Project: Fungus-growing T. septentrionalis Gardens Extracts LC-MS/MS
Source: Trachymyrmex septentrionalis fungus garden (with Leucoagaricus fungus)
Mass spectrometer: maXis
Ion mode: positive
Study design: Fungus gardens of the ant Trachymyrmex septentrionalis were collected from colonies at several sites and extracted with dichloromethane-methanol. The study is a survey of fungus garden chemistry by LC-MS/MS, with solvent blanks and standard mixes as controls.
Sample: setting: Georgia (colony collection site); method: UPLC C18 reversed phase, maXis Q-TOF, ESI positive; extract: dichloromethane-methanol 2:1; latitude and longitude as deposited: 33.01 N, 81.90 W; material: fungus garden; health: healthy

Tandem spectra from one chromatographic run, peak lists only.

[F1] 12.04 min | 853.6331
	[149.111,8]
	[727.451,14]
	[727.499,17]
	[728.423,9]
	[728.464,9]
	[728.498,9]
	[851.543,7]
	[851.589,8]
	[851.644,8]
	[853.621,100]

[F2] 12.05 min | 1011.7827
	[235.072,11]
	[236.965,10]
	[303.137,12]
	[304.262,10]
	[307.185,13]
	[705.529,12]
	[854.603,10]
	[1007.411,10]
	[1007.748,11]
	[1011.784,100]

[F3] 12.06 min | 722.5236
	[177.058,13]
	[453.199,36]
	[453.230,23]
	[579.363,100]
	[580.365,24]
	[603.504,14]
	[625.505,16]
	[705.503,87]
	[706.500,47]
	[707.501,14]

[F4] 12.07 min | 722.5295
	[167.977,18]
	[327.082,40]
	[453.229,42]
	[579.362,79]
	[579.435,20]
	[580.364,48]
	[705.494,100]
	[706.518,83]
	[707.506,37]
	[720.469,46]

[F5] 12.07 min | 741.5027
	[120.970,14]
	[151.147,13]
	[195.005,10]
	[321.260,9]
	[459.243,10]
	[527.066,15]
	[705.529,11]
	[738.466,10]
	[739.477,19]
	[741.506,100]

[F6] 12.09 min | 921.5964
	[216.998,5]
	[217.103,100]
	[218.106,9]
	[545.327,6]
	[635.452,5]
	[727.485,10]
	[917.715,10]
	[918.727,10]

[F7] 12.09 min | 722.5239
	[299.197,14]
	[453.204,20]
	[454.199,16]
	[579.361,41]
	[580.355,19]
	[581.376,16]
	[625.516,19]
	[705.485,100]
	[706.518,39]
	[707.503,16]

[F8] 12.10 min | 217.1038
	[133.930,5]
	[159.092,4]
	[160.081,11]
	[175.083,17]
	[215.126,11]
	[217.108,100]

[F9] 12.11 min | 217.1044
	[142.052,11]
	[147.073,10]
	[148.095,8]
	[158.072,8]
	[175.106,15]
	[177.105,8]
	[217.104,100]

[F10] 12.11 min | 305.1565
	[97.109,100]
	[222.083,81]
	[234.128,66]

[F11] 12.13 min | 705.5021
	[327.078,60]
	[373.165,16]
	[453.216,84]
	[454.224,25]
	[467.242,16]
	[579.356,58]
	[580.364,14]
	[581.357,18]
	[665.402,14]
	[705.493,100]

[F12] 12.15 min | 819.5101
	[198.975,71]
	[216.981,8]
	[327.236,7]
	[342.256,6]
	[477.250,7]
	[523.256,6]
	[537.264,6]
	[603.532,9]
	[745.479,6]
	[819.521,100]

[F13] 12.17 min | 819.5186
	[107.082,8]
	[173.075,6]
	[184.079,7]
	[198.975,100]
	[279.247,6]
	[501.282,6]
	[515.259,13]
	[603.537,14]
	[817.560,6]
	[819.515,96]

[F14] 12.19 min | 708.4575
	[167.982,40]
	[185.987,26]
	[251.045,24]
	[327.073,38]
	[453.207,35]
	[579.373,25]
	[580.361,29]
	[705.501,38]
	[706.505,40]
	[708.453,100]

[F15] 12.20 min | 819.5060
	[111.090,14]
	[113.067,20]
	[198.961,58]
	[198.980,46]
	[327.206,19]
	[341.236,17]
	[529.258,12]
	[691.386,13]
	[817.088,13]
	[819.495,100]

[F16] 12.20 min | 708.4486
	[164.010,37]
	[167.978,22]
	[185.984,12]
	[373.175,16]
	[453.216,23]
	[454.217,17]
	[579.349,25]
	[705.492,22]
	[706.523,14]
	[708.447,100]

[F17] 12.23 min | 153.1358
	[98.082,9]
	[110.057,8]
	[111.090,13]
	[112.107,8]
	[122.076,14]
	[123.077,13]
	[125.106,11]
	[126.112,7]
	[136.087,10]
	[153.136,100]

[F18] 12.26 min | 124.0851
	[122.084,18]
	[124.087,100]

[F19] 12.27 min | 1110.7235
	[226.948,21]
	[283.018,56]
	[362.911,12]
	[430.908,25]
	[445.064,100]
	[445.131,9]
	[446.076,16]
	[684.631,10]
	[688.620,18]
	[948.646,26]

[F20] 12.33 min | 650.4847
	[211.994,12]
	[232.124,18]
	[363.303,13]
	[386.935,18]
	[509.380,12]
	[509.454,100]
	[510.455,24]
	[510.496,13]
	[524.304,13]
	[640.329,13]

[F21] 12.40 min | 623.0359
	[331.949,18]
	[393.972,37]
	[415.982,19]
	[457.983,17]
	[475.982,28]
	[477.995,48]
	[540.002,93]
	[541.010,27]
	[558.016,58]
	[623.031,100]

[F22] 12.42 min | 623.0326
	[331.952,14]
	[393.973,14]
	[413.982,10]
	[415.961,13]
	[475.986,13]
	[477.992,29]
	[540.004,77]
	[541.008,10]
	[558.019,23]
	[623.026,100]

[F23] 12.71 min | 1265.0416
	[129.059,8]
	[223.128,7]
	[246.866,12]
	[324.091,6]
	[510.558,8]
	[527.673,9]
	[616.716,7]
	[644.009,100]
	[644.997,16]
	[855.849,7]

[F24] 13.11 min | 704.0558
	[225.081,11]
	[230.878,13]
	[320.793,16]
	[432.765,17]
	[442.689,11]
	[463.792,13]
	[498.824,11]
	[603.028,11]
	[644.012,100]
	[645.018,21]

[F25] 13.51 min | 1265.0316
	[251.125,9]
	[615.653,6]
	[644.007,100]
	[645.016,24]
	[646.050,11]
	[761.496,4]

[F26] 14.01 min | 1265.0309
	[377.212,8]
	[617.381,13]
	[643.938,17]
	[644.004,100]
	[645.016,22]
	[645.444,6]
	[645.990,12]
	[694.707,8]
	[705.969,7]
	[815.622,11]
